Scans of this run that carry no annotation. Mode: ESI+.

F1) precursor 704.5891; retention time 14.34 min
m/z | 95.093 | 221.247 | 237.254 | 239.257 | 252.259 | 269.737 | 274.884 | 294.300 | 313.305 | 314.313 | 563.553 | 564.559 | 565.546 | 684.456
Relative | 5 | 4 | 7 | 17 | 8 | 4 | 4 | 7 | 5 | 4 | 100 | 44 | 20 | 4

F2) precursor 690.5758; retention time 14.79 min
m/z | 97.111 | 110.073 | 111.127 | 219.224 | 222.931 | 254.111 | 280.297 | 313.217 | 365.015 | 462.982 | 478.130 | 549.541 | 550.543 | 552.564
Relative | 13 | 7 | 8 | 10 | 7 | 8 | 13 | 7 | 7 | 7 | 7 | 100 | 26 | 7

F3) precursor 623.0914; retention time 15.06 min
m/z | 289.969 | 331.985 | 351.994 | 394.007 | 414.012 | 416.011 | 456.026 | 458.023 | 476.038 | 478.033 | 540.056 | 541.056 | 558.066 | 623.088
Relative | 6 | 12 | 10 | 21 | 11 | 17 | 16 | 6 | 23 | 32 | 100 | 9 | 31 | 99

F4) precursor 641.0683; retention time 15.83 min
m/z | 110.072 | 230.138 | 297.142 | 410.002 | 466.529 | 491.257 | 536.116 | 537.691 | 583.315 | 591.838 | 605.511 | 611.345 | 621.381 | 628.997
Relative | 59 | 55 | 51 | 51 | 55 | 51 | 55 | 55 | 49 | 50 | 70 | 59 | 65 | 100

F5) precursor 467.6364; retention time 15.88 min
m/z | 112.060 | 152.073 | 153.080 | 169.114 | 170.064 | 178.013 | 178.090 | 190.088 | 199.090 | 202.087 | 208.107 | 236.098 | 254.112 | 460.757
Relative | 32 | 71 | 8 | 11 | 9 | 10 | 22 | 13 | 9 | 9 | 41 | 22 | 100 | 8

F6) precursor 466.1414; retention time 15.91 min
m/z | 97.040 | 112.061 | 152.071 | 153.077 | 165.013 | 178.089 | 179.091 | 190.089 | 208.100 | 236.098 | 254.112 | 256.122 | 299.090 | 409.249
Relative | 14 | 29 | 58 | 18 | 10 | 76 | 10 | 29 | 52 | 27 | 100 | 12 | 9 | 10

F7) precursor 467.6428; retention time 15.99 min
m/z | 102.061 | 112.059 | 140.121 | 152.070 | 153.056 | 178.086 | 190.089 | 193.065 | 208.102 | 209.105 | 236.095 | 254.112 | 255.110 | 429.778
Relative | 7 | 10 | 7 | 92 | 9 | 31 | 8 | 8 | 42 | 12 | 21 | 100 | 22 | 7

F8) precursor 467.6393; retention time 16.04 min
m/z | 97.037 | 112.062 | 135.043 | 150.101 | 152.071 | 178.090 | 179.092 | 190.088 | 208.100 | 209.098 | 228.033 | 236.103 | 254.110 | 255.112
Relative | 6 | 41 | 7 | 6 | 53 | 12 | 9 | 19 | 28 | 6 | 8 | 21 | 100 | 13

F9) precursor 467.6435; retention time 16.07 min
m/z | 97.037 | 135.044 | 152.072 | 153.055 | 159.092 | 178.085 | 190.087 | 207.171 | 208.101 | 227.177 | 236.101 | 254.110 | 255.116 | 433.226
Relative | 13 | 6 | 49 | 7 | 6 | 18 | 14 | 6 | 26 | 5 | 16 | 100 | 21 | 5

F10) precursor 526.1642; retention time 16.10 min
m/z | 97.036 | 111.080 | 152.069 | 153.067 | 164.069 | 176.070 | 193.144 | 194.085 | 260.108 | 262.109 | 296.125 | 314.137 | 359.168 | 456.992
Relative | 9 | 9 | 100 | 15 | 11 | 17 | 8 | 28 | 12 | 11 | 17 | 73 | 9 | 9

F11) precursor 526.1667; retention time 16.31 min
m/z | 136.075 | 152.070 | 153.073 | 164.071 | 176.075 | 182.079 | 194.084 | 230.088 | 260.099 | 278.112 | 296.129 | 314.137 | 342.929 | 364.096
Relative | 11 | 100 | 12 | 13 | 25 | 8 | 25 | 7 | 13 | 16 | 16 | 45 | 7 | 6

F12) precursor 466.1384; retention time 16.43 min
m/z | 97.042 | 112.058 | 152.070 | 162.115 | 165.012 | 178.089 | 190.094 | 208.105 | 236.097 | 248.109 | 254.111 | 255.117 | 311.060 | 330.138
Relative | 8 | 21 | 67 | 7 | 9 | 33 | 15 | 57 | 39 | 8 | 100 | 13 | 8 | 8

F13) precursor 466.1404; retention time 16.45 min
m/z | 97.040 | 112.060 | 135.040 | 152.071 | 166.071 | 178.087 | 190.089 | 208.102 | 209.100 | 236.099 | 237.088 | 254.112 | 255.112 | 420.126
Relative | 9 | 24 | 14 | 97 | 8 | 56 | 53 | 45 | 7 | 41 | 8 | 100 | 25 | 9

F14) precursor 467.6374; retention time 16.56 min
m/z | 97.044 | 112.060 | 136.076 | 152.070 | 153.050 | 176.089 | 178.092 | 208.101 | 236.099 | 254.112 | 255.228 | 282.971 | 347.036 | 443.875
Relative | 6 | 15 | 9 | 43 | 11 | 6 | 9 | 15 | 17 | 100 | 7 | 10 | 6 | 7

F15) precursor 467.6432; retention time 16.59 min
m/z | 112.059 | 152.071 | 153.077 | 178.086 | 190.091 | 208.104 | 209.107 | 216.096 | 236.103 | 254.111 | 255.111 | 347.054 | 360.138 | 455.170
Relative | 11 | 94 | 9 | 41 | 7 | 28 | 9 | 9 | 21 | 100 | 14 | 9 | 6 | 7

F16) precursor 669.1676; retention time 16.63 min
m/z | 136.078 | 152.069 | 211.007 | 256.907 | 347.056 | 369.178 | 373.985 | 474.075 | 479.034 | 520.901 | 558.083 | 622.085 | 622.260 | 623.079
Relative | 5 | 19 | 6 | 5 | 14 | 5 | 6 | 6 | 5 | 5 | 9 | 100 | 5 | 13

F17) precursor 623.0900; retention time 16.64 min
m/z | 289.970 | 331.983 | 351.993 | 394.008 | 414.015 | 416.010 | 456.030 | 458.027 | 476.039 | 478.033 | 540.056 | 541.057 | 558.068 | 623.088
Relative | 9 | 12 | 9 | 24 | 18 | 17 | 22 | 7 | 23 | 40 | 98 | 13 | 36 | 100

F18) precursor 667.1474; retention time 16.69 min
m/z | 112.057 | 152.071 | 213.033 | 226.101 | 347.052 | 362.922 | 447.781 | 486.091 | 521.001 | 536.028 | 558.083 | 593.204 | 622.084 | 623.089
Relative | 14 | 10 | 7 | 6 | 12 | 6 | 6 | 7 | 6 | 6 | 6 | 6 | 100 | 22

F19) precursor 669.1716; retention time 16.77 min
m/z | 97.032 | 112.058 | 152.070 | 168.085 | 189.108 | 213.036 | 288.038 | 347.055 | 407.037 | 540.069 | 558.105 | 600.092 | 622.092 | 623.082
Relative | 6 | 16 | 13 | 5 | 5 | 9 | 6 | 8 | 5 | 7 | 5 | 6 | 100 | 21

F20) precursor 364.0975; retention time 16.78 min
m/z | 97.039 | 134.059 | 143.060 | 150.088 | 152.070 | 153.052 | 153.075 | 171.075 | 182.120 | 199.075 | 200.047 | 295.130 | 298.887 | 330.959
Relative | 10 | 8 | 12 | 10 | 100 | 30 | 14 | 10 | 8 | 8 | 11 | 8 | 8 | 9

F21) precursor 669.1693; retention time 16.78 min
m/z | 126.004 | 152.068 | 218.086 | 266.006 | 347.054 | 403.862 | 419.679 | 438.040 | 459.200 | 534.615 | 558.063 | 622.089 | 623.089 | 649.329
Relative | 6 | 22 | 4 | 5 | 12 | 5 | 5 | 5 | 5 | 5 | 8 | 100 | 15 | 5

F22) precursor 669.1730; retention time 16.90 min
m/z | 112.060 | 152.071 | 177.011 | 202.089 | 226.104 | 306.075 | 421.127 | 458.033 | 493.762 | 497.960 | 540.051 | 558.058 | 622.088 | 623.092
Relative | 9 | 18 | 5 | 5 | 5 | 7 | 5 | 5 | 4 | 5 | 8 | 4 | 100 | 15

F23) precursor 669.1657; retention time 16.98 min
m/z | 112.062 | 152.073 | 246.091 | 247.989 | 254.116 | 284.033 | 322.088 | 360.141 | 558.071 | 592.529 | 603.094 | 622.086 | 623.086 | 624.089
Relative | 22 | 13 | 7 | 7 | 7 | 5 | 6 | 5 | 7 | 8 | 5 | 100 | 9 | 10

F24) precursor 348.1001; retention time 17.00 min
m/z | 119.045 | 120.979 | 135.043 | 136.071 | 152.070 | 153.055 | 162.987 | 164.072 | 169.027 | 191.977 | 249.908 | 265.927 | 268.042 | 311.016
Relative | 9 | 5 | 6 | 19 | 100 | 20 | 5 | 5 | 5 | 5 | 7 | 6 | 5 | 6

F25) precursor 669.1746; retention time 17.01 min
m/z | 112.065 | 136.075 | 152.062 | 177.017 | 288.004 | 297.991 | 307.072 | 347.065 | 402.100 | 506.002 | 540.040 | 593.978 | 622.085 | 623.094
Relative | 7 | 6 | 16 | 5 | 4 | 4 | 4 | 4 | 5 | 5 | 9 | 4 | 100 | 12

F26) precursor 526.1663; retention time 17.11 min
m/z | 99.055 | 103.032 | 152.072 | 164.073 | 178.088 | 188.069 | 194.083 | 195.087 | 218.087 | 251.938 | 296.140 | 314.140 | 321.934 | 422.703
Relative | 9 | 7 | 100 | 8 | 8 | 8 | 12 | 6 | 9 | 6 | 7 | 46 | 6 | 8

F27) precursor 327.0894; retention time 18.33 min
m/z | 97.053 | 99.054 | 112.060 | 136.074 | 166.099 | 177.006 | 185.046 | 235.188 | 236.113 | 249.118 | 265.150 | 282.159 | 283.150 | 305.704
Relative | 8 | 8 | 72 | 100 | 8 | 10 | 6 | 6 | 6 | 7 | 6 | 8 | 6 | 6

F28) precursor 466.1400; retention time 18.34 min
m/z | 112.059 | 136.073 | 152.068 | 173.088 | 178.088 | 190.090 | 203.084 | 208.104 | 209.105 | 231.091 | 236.097 | 254.109 | 276.115 | 325.158
Relative | 18 | 20 | 79 | 10 | 53 | 46 | 12 | 34 | 12 | 10 | 30 | 100 | 12 | 12

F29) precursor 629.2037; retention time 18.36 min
m/z | 97.040 | 112.061 | 152.071 | 166.109 | 177.011 | 181.069 | 186.111 | 192.045 | 213.048 | 256.116 | 276.127 | 296.137 | 328.160 | 478.145
Relative | 16 | 36 | 100 | 6 | 9 | 10 | 6 | 6 | 9 | 6 | 6 | 7 | 7 | 15

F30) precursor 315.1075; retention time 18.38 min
m/z | 97.038 | 135.044 | 149.072 | 152.070 | 153.065
Relative | 12 | 12 | 6 | 100 | 12

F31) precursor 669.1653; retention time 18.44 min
m/z | 114.046 | 167.099 | 198.153 | 232.144 | 233.027 | 259.122 | 318.115 | 336.123 | 352.076 | 466.205 | 478.148 | 540.065 | 570.346 | 622.088
Relative | 9 | 9 | 9 | 9 | 8 | 9 | 14 | 8 | 8 | 8 | 11 | 21 | 12 | 100

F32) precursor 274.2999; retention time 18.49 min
m/z | 95.095 | 106.094 | 113.066 | 164.077 | 167.029 | 167.940 | 193.127 | 209.054 | 210.097 | 230.274 | 231.277 | 256.291 | 272.289 | 274.300
Relative | 8 | 7 | 7 | 8 | 6 | 6 | 6 | 6 | 6 | 16 | 8 | 7 | 9 | 100

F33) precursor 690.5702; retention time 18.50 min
m/z | 152.066 | 155.093 | 213.033 | 219.232 | 237.247 | 254.106 | 313.300 | 346.120 | 397.220 | 457.206 | 549.542 | 550.544 | 551.547 | 622.081
Relative | 12 | 11 | 9 | 9 | 9 | 8 | 12 | 9 | 8 | 8 | 100 | 44 | 20 | 16

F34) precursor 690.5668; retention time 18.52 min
m/z | 109.109 | 137.143 | 155.099 | 301.116 | 311.280 | 312.181 | 313.296 | 328.056 | 340.119 | 549.538 | 550.542 | 551.540 | 580.098 | 622.087
Relative | 7 | 8 | 8 | 7 | 6 | 7 | 11 | 8 | 8 | 100 | 16 | 11 | 7 | 13

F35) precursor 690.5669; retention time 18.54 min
m/z | 95.099 | 97.114 | 109.107 | 164.941 | 213.030 | 237.243 | 239.254 | 311.288 | 313.296 | 549.537 | 550.544 | 551.541 | 582.746 | 622.089
Relative | 9 | 7 | 10 | 7 | 8 | 9 | 10 | 7 | 12 | 100 | 26 | 15 | 8 | 8

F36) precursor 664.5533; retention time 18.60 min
m/z | 97.108 | 211.087 | 211.228 | 224.101 | 241.012 | 254.270 | 260.119 | 350.224 | 498.407 | 523.521 | 524.528 | 525.527 | 622.085 | 623.076
Relative | 9 | 11 | 10 | 16 | 9 | 11 | 10 | 9 | 10 | 87 | 29 | 10 | 100 | 11

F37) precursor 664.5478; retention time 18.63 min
m/z | 95.092 | 133.108 | 136.074 | 211.223 | 223.927 | 239.260 | 254.268 | 285.268 | 502.332 | 515.030 | 523.523 | 524.526 | 525.511 | 622.083
Relative | 10 | 10 | 12 | 21 | 9 | 16 | 10 | 10 | 8 | 9 | 100 | 54 | 9 | 59

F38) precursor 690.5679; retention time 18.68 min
m/z | 237.240 | 238.249 | 239.254 | 280.284 | 313.304 | 549.536 | 550.541 | 551.544
Relative | 7 | 5 | 5 | 10 | 4 | 100 | 38 | 12

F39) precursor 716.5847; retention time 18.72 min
m/z | 123.052 | 135.126 | 137.141 | 164.026 | 237.242 | 249.128 | 265.281 | 301.137 | 312.286 | 575.489 | 575.556 | 576.563 | 577.572 | 578.578
Relative | 6 | 6 | 5 | 5 | 8 | 6 | 7 | 5 | 5 | 6 | 100 | 34 | 27 | 10

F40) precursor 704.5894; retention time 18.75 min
m/z | 123.124 | 135.128 | 151.160 | 170.098 | 194.121 | 282.193 | 294.185 | 322.067 | 328.322 | 461.245 | 563.550 | 564.560 | 565.539 | 658.587
Relative | 11 | 9 | 8 | 8 | 8 | 8 | 8 | 10 | 8 | 13 | 100 | 66 | 23 | 8

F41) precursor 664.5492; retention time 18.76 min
m/z | 95.095 | 211.227 | 225.242 | 239.252 | 240.267 | 254.263 | 282.306 | 313.304 | 416.732 | 518.299 | 523.523 | 524.526 | 525.532 | 622.093
Relative | 8 | 17 | 5 | 9 | 6 | 6 | 6 | 5 | 5 | 5 | 100 | 47 | 17 | 17

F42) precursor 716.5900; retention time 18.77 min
m/z | 95.096 | 118.984 | 137.140 | 231.121 | 237.243 | 238.247 | 265.270 | 266.273 | 311.289 | 575.562 | 576.563 | 577.569 | 578.581 | 713.542
Relative | 14 | 7 | 9 | 7 | 14 | 11 | 7 | 8 | 9 | 100 | 43 | 29 | 13 | 11

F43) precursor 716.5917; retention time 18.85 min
m/z | 109.111 | 137.061 | 137.146 | 153.141 | 238.247 | 265.276 | 280.294 | 339.320 | 550.535 | 572.525 | 575.555 | 576.563 | 577.568 | 578.572
Relative | 9 | 6 | 13 | 6 | 6 | 8 | 8 | 7 | 6 | 7 | 100 | 45 | 29 | 8

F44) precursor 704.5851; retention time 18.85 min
m/z | 107.094 | 135.125 | 151.164 | 152.070 | 177.190 | 209.146 | 239.267 | 240.262 | 282.321 | 299.050 | 497.259 | 563.554 | 564.560 | 565.555
Relative | 5 | 7 | 6 | 6 | 5 | 4 | 7 | 5 | 5 | 5 | 5 | 100 | 29 | 11

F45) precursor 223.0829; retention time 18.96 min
m/z | 120.098 | 125.085 | 163.136 | 167.107 | 189.035 | 191.024 | 192.016 | 194.976 | 207.058 | 208.054 | 208.960 | 209.029 | 210.030 | 211.026
Relative | 38 | 39 | 39 | 29 | 27 | 83 | 100 | 27 | 63 | 58 | 26 | 92 | 32 | 25

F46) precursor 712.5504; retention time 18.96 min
m/z | 95.100 | 120.975 | 164.023 | 237.242 | 239.263 | 299.139 | 549.539 | 550.545 | 571.521 | 572.524 | 575.555 | 669.513 | 710.298 | 712.559
Relative | 8 | 15 | 51 | 9 | 8 | 9 | 55 | 21 | 64 | 14 | 100 | 14 | 9 | 20

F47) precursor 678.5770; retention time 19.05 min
m/z | 193.105 | 221.246 | 270.264 | 271.279 | 287.178 | 295.967 | 299.156 | 331.012 | 410.209 | 499.243 | 535.525 | 537.539 | 538.545 | 591.317
Relative | 10 | 8 | 14 | 9 | 17 | 7 | 7 | 7 | 7 | 7 | 17 | 100 | 35 | 10

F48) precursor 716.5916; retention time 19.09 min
m/z | 135.129 | 265.280 | 280.293 | 339.316 | 550.529 | 575.555 | 576.560 | 577.569 | 578.568
Relative | 7 | 6 | 9 | 5 | 4 | 100 | 44 | 27 | 10

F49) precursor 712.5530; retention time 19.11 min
m/z | 107.094 | 120.980 | 164.024 | 237.244 | 239.256 | 549.536 | 550.545 | 571.523 | 572.530 | 575.560 | 576.563 | 669.507 | 670.518 | 712.559
Relative | 7 | 15 | 39 | 7 | 7 | 40 | 16 | 45 | 10 | 100 | 7 | 18 | 10 | 15

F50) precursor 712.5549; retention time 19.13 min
m/z | 120.978 | 149.147 | 164.023 | 237.238 | 549.534 | 550.544 | 571.526 | 572.526 | 573.521 | 575.552 | 576.558 | 669.514 | 670.513 | 712.558
Relative | 21 | 9 | 36 | 11 | 34 | 11 | 42 | 16 | 12 | 100 | 10 | 22 | 9 | 20

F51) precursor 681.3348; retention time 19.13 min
m/z | 123.055 | 223.110 | 251.111 | 267.148 | 353.263 | 392.110 | 537.539 | 538.540 | 540.549 | 591.334 | 592.327 | 592.367 | 635.327 | 681.336
Relative | 4 | 6 | 4 | 5 | 5 | 5 | 24 | 18 | 6 | 17 | 4 | 5 | 11 | 100

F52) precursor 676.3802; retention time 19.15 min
m/z | 95.093 | 97.112 | 162.153 | 164.127 | 173.097 | 175.106 | 265.274 | 270.276 | 282.162 | 287.166 | 309.164 | 334.241 | 537.540 | 538.543
Relative | 9 | 7 | 7 | 8 | 37 | 8 | 7 | 8 | 7 | 8 | 8 | 8 | 100 | 21

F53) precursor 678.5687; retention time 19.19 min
m/z | 97.077 | 221.132 | 225.240 | 239.260 | 270.269 | 287.177 | 299.286 | 313.297 | 375.175 | 535.536 | 537.533 | 538.540 | 539.544 | 675.346
Relative | 8 | 9 | 7 | 11 | 7 | 8 | 9 | 7 | 7 | 10 | 100 | 28 | 8 | 8

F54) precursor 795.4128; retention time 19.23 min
m/z | 118.108 | 164.934 | 357.082 | 376.246 | 381.216 | 451.288 | 493.168 | 494.337 | 500.190 | 524.551 | 640.438 | 705.406 | 706.406 | 795.410
Relative | 4 | 4 | 4 | 4 | 4 | 4 | 4 | 4 | 4 | 4 | 4 | 8 | 7 | 100

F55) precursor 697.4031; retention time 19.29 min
m/z | 137.108 | 164.027 | 283.282 | 291.159 | 335.239 | 337.280 | 384.255 | 511.421 | 537.536 | 551.543 | 552.548 | 632.541 | 695.486 | 697.407
Relative | 5 | 9 | 5 | 6 | 5 | 8 | 5 | 6 | 7 | 7 | 10 | 7 | 5 | 100

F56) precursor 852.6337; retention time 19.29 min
m/z | 207.160 | 220.060 | 225.058 | 235.117 | 237.244 | 268.086 | 304.113 | 313.297 | 549.535 | 550.543 | 551.557 | 734.521 | 816.611 | 817.612
Relative | 6 | 9 | 7 | 6 | 9 | 6 | 10 | 7 | 100 | 47 | 7 | 9 | 7 | 7

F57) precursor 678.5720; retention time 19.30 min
m/z | 109.101 | 137.142 | 165.176 | 174.990 | 265.216 | 268.290 | 287.175 | 313.297 | 323.182 | 361.247 | 535.521 | 537.539 | 538.540 | 539.540
Relative | 8 | 13 | 8 | 9 | 8 | 15 | 12 | 10 | 8 | 8 | 13 | 100 | 41 | 18

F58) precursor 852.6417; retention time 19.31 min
m/z | 98.047 | 109.111 | 188.103 | 220.056 | 236.048 | 237.240 | 286.092 | 313.296 | 369.205 | 377.254 | 549.537 | 550.545 | 551.537 | 769.569
Relative | 6 | 8 | 8 | 14 | 6 | 7 | 14 | 7 | 6 | 6 | 100 | 31 | 14 | 6

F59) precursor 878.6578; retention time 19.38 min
m/z | 109.115 | 131.044 | 173.103 | 191.194 | 220.057 | 237.248 | 265.132 | 304.104 | 326.095 | 452.324 | 549.533 | 575.556 | 576.562 | 577.563
Relative | 7 | 7 | 8 | 6 | 8 | 11 | 11 | 9 | 11 | 6 | 6 | 100 | 36 | 19

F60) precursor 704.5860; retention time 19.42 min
m/z | 251.263 | 294.303 | 313.304 | 325.305 | 563.556 | 564.555 | 565.560 | 566.573
Relative | 4 | 7 | 4 | 4 | 100 | 48 | 11 | 7

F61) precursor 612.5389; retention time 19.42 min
m/z | 97.110 | 114.063 | 132.079 | 209.212 | 210.207 | 277.245 | 294.199 | 322.268 | 323.267 | 340.280 | 341.286 | 358.289 | 360.312 | 517.343
Relative | 9 | 30 | 15 | 21 | 12 | 12 | 9 | 65 | 10 | 100 | 21 | 16 | 10 | 10

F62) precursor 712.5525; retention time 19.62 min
m/z | 120.976 | 121.117 | 164.022 | 413.262 | 415.259 | 549.535 | 550.540 | 551.557 | 571.520 | 572.523 | 575.556 | 576.545 | 669.507 | 712.557
Relative | 38 | 9 | 100 | 12 | 11 | 61 | 27 | 10 | 80 | 28 | 97 | 8 | 40 | 48

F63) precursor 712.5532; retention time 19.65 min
m/z | 120.977 | 164.022 | 182.035 | 413.243 | 549.541 | 550.538 | 551.541 | 571.522 | 572.525 | 573.522 | 575.557 | 669.509 | 670.519 | 712.551
Relative | 32 | 73 | 9 | 17 | 68 | 30 | 9 | 68 | 26 | 10 | 100 | 56 | 18 | 43

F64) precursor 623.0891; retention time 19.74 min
m/z | 289.967 | 331.983 | 351.993 | 374.003 | 394.008 | 414.015 | 416.010 | 456.030 | 476.040 | 478.034 | 540.055 | 541.054 | 558.065 | 623.088
Relative | 11 | 17 | 11 | 10 | 27 | 22 | 14 | 24 | 22 | 38 | 99 | 10 | 30 | 100

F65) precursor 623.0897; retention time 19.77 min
m/z | 289.970 | 331.984 | 351.992 | 394.005 | 414.012 | 416.012 | 456.027 | 458.026 | 476.038 | 478.035 | 540.056 | 541.059 | 558.069 | 623.091
Relative | 9 | 9 | 9 | 21 | 14 | 9 | 18 | 7 | 19 | 41 | 88 | 11 | 26 | 100

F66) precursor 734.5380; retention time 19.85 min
m/z | 120.982 | 168.001 | 176.082 | 186.007 | 281.294 | 301.233 | 413.241 | 478.278 | 575.550 | 590.584 | 591.584 | 592.608 | 597.542 | 734.539
Relative | 10 | 8 | 8 | 9 | 11 | 10 | 12 | 16 | 13 | 16 | 25 | 12 | 16 | 100

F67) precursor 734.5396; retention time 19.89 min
m/z | 131.048 | 164.022 | 266.281 | 356.150 | 413.254 | 428.291 | 441.279 | 478.273 | 549.525 | 575.561 | 591.592 | 597.545 | 732.605 | 734.536
Relative | 9 | 13 | 8 | 10 | 12 | 8 | 9 | 15 | 14 | 23 | 27 | 9 | 8 | 100

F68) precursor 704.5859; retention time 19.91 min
m/z | 95.098 | 147.039 | 159.093 | 188.122 | 251.053 | 251.264 | 287.100 | 294.308 | 308.326 | 469.198 | 563.558 | 564.555 | 565.561 | 701.606
Relative | 11 | 8 | 8 | 9 | 8 | 13 | 9 | 8 | 8 | 11 | 100 | 52 | 20 | 10

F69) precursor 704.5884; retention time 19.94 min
m/z | 109.111 | 111.015 | 171.028 | 179.085 | 225.063 | 239.264 | 259.125 | 285.034 | 313.303 | 347.349 | 429.025 | 563.553 | 564.557 | 565.557
Relative | 7 | 7 | 6 | 6 | 8 | 7 | 7 | 7 | 7 | 6 | 6 | 100 | 47 | 8

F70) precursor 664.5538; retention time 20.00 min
m/z | 96.094 | 97.116 | 109.109 | 211.230 | 239.260 | 271.197 | 313.293 | 319.253 | 341.043 | 341.288 | 359.311 | 377.137 | 523.519 | 524.523
Relative | 6 | 5 | 6 | 10 | 12 | 5 | 6 | 5 | 5 | 6 | 6 | 6 | 100 | 32

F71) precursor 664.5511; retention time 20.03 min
m/z | 109.112 | 136.079 | 250.026 | 251.049 | 277.207 | 289.016 | 291.196 | 335.287 | 364.178 | 382.281 | 523.520 | 524.520 | 525.519 | 629.425
Relative | 15 | 5 | 5 | 8 | 6 | 5 | 6 | 6 | 6 | 5 | 100 | 27 | 7 | 5

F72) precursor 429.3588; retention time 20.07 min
m/z | 137.078 | 158.976 | 176.075 | 189.074 | 219.118 | 226.975 | 298.194 | 305.100 | 356.366 | 387.169 | 413.246 | 427.344 | 427.382 | 429.358
Relative | 4 | 12 | 5 | 4 | 3 | 11 | 6 | 3 | 3 | 3 | 3 | 20 | 5 | 100

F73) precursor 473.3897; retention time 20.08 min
m/z | 138.921 | 146.991 | 159.018 | 169.137 | 205.031 | 209.130 | 212.927 | 258.103 | 287.125 | 289.016 | 432.272 | 471.370 | 471.402 | 473.388
Relative | 7 | 6 | 6 | 6 | 11 | 6 | 7 | 6 | 6 | 6 | 6 | 15 | 15 | 100

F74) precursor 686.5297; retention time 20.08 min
m/z | 133.000 | 151.159 | 164.025 | 175.046 | 216.945 | 217.141 | 239.258 | 313.306 | 410.167 | 524.526 | 545.509 | 549.539 | 643.472 | 643.508
Relative | 8 | 8 | 11 | 8 | 6 | 6 | 10 | 13 | 6 | 7 | 12 | 100 | 6 | 6

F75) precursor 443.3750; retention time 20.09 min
m/z | 137.005 | 165.011 | 192.116 | 205.083 | 245.142 | 251.055 | 269.215 | 298.191 | 327.248 | 381.193 | 389.221 | 403.297 | 441.341 | 443.376
Relative | 6 | 5 | 6 | 5 | 6 | 18 | 6 | 8 | 7 | 6 | 5 | 6 | 10 | 100

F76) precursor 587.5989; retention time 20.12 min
m/z | 200.970 | 217.051 | 251.057 | 253.130 | 259.046 | 323.189 | 329.269 | 391.003 | 396.139 | 403.302 | 469.023 | 558.085 | 585.576 | 587.599
Relative | 7 | 4 | 11 | 4 | 4 | 4 | 4 | 5 | 4 | 5 | 4 | 7 | 4 | 100

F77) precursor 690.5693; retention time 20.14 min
m/z | 95.096 | 158.974 | 216.943 | 226.973 | 237.246 | 240.261 | 257.209 | 280.301 | 311.291 | 524.523 | 549.535 | 550.540 | 551.555 | 688.529
Relative | 5 | 10 | 16 | 15 | 7 | 4 | 4 | 6 | 7 | 4 | 100 | 41 | 9 | 5

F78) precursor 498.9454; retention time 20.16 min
m/z | 158.033 | 158.976 | 175.047 | 176.079 | 187.106 | 226.972 | 227.977 | 231.128 | 251.054 | 301.154 | 317.227 | 318.024 | 319.829 | 433.121
Relative | 6 | 100 | 8 | 6 | 5 | 36 | 6 | 6 | 10 | 5 | 10 | 5 | 7 | 5

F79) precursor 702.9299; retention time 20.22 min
m/z | 158.978 | 226.972 | 227.973 | 294.968 | 362.964 | 430.958 | 563.562
Relative | 20 | 100 | 5 | 7 | 16 | 13 | 5

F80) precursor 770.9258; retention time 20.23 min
m/z | 158.978 | 226.970 | 294.964 | 362.956 | 430.952
Relative | 11 | 100 | 8 | 19 | 9

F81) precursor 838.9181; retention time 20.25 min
m/z | 158.977 | 226.972 | 294.966 | 362.960 | 430.953 | 498.957 | 566.943
Relative | 10 | 100 | 10 | 46 | 32 | 5 | 4

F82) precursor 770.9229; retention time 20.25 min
m/z | 158.979 | 226.971 | 227.978 | 294.971 | 362.957 | 430.953
Relative | 15 | 100 | 4 | 6 | 28 | 16

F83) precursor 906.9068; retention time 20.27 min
m/z | 158.979 | 226.972 | 294.965 | 362.958 | 363.961 | 430.952 | 431.965 | 498.948 | 566.944
Relative | 9 | 100 | 18 | 64 | 4 | 58 | 4 | 16 | 15

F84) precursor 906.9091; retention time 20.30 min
m/z | 158.977 | 226.972 | 227.981 | 294.963 | 362.961 | 363.960 | 430.952 | 498.948 | 566.938 | 702.922
Relative | 8 | 100 | 4 | 12 | 45 | 5 | 42 | 14 | 8 | 5

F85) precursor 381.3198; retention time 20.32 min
m/z | 112.083 | 126.103 | 178.135 | 180.116 | 206.135 | 234.135 | 236.150 | 249.131 | 279.198 | 291.197 | 292.209 | 336.260 | 337.266 | 381.318
Relative | 18 | 17 | 16 | 10 | 9 | 31 | 12 | 9 | 17 | 89 | 13 | 63 | 21 | 100

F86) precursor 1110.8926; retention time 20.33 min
m/z | 226.971 | 294.968 | 362.962 | 363.959 | 430.956 | 431.951 | 498.947 | 566.940 | 634.932 | 655.214 | 702.933 | 708.515 | 770.921 | 838.906
Relative | 100 | 8 | 41 | 8 | 71 | 8 | 36 | 41 | 18 | 6 | 20 | 6 | 16 | 10

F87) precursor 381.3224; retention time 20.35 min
m/z | 112.087 | 126.104 | 226.186 | 234.136 | 236.147 | 263.199 | 265.177 | 279.193 | 291.197 | 292.198 | 308.258 | 336.262 | 337.266 | 381.321
Relative | 9 | 8 | 6 | 25 | 9 | 6 | 6 | 9 | 48 | 10 | 7 | 33 | 7 | 100

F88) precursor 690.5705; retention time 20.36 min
m/z | 158.979 | 216.943 | 218.941 | 226.973 | 237.239 | 280.292 | 313.299 | 352.927 | 549.538 | 550.543 | 551.547
Relative | 9 | 24 | 5 | 21 | 9 | 9 | 4 | 7 | 100 | 44 | 7

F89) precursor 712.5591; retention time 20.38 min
m/z | 120.977 | 158.981 | 164.024 | 200.972 | 226.976 | 549.536 | 550.538 | 571.521 | 572.527 | 575.559 | 669.508 | 670.501 | 671.516 | 712.554
Relative | 58 | 15 | 72 | 12 | 16 | 73 | 32 | 100 | 45 | 42 | 56 | 21 | 12 | 74

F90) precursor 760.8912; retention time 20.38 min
m/z | 158.978 | 216.944 | 218.941 | 226.971 | 284.932 | 336.958 | 352.929 | 354.933 | 362.951 | 362.995 | 420.922 | 422.934 | 488.915 | 498.936
Relative | 35 | 71 | 20 | 100 | 16 | 13 | 20 | 9 | 15 | 10 | 24 | 7 | 10 | 8

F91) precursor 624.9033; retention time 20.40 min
m/z | 216.942 | 226.972 | 478.036 | 540.055 | 558.074 | 622.085 | 623.089
Relative | 6 | 8 | 5 | 13 | 4 | 100 | 16

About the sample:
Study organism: Colostethus panamansis
Acquired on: maXis
Study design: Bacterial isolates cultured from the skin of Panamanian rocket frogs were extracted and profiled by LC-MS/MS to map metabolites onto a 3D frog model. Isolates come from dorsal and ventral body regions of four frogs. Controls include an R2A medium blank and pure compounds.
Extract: ethyl acetate
Medium: R2A broth
Setting: dorsal skin
Dataset: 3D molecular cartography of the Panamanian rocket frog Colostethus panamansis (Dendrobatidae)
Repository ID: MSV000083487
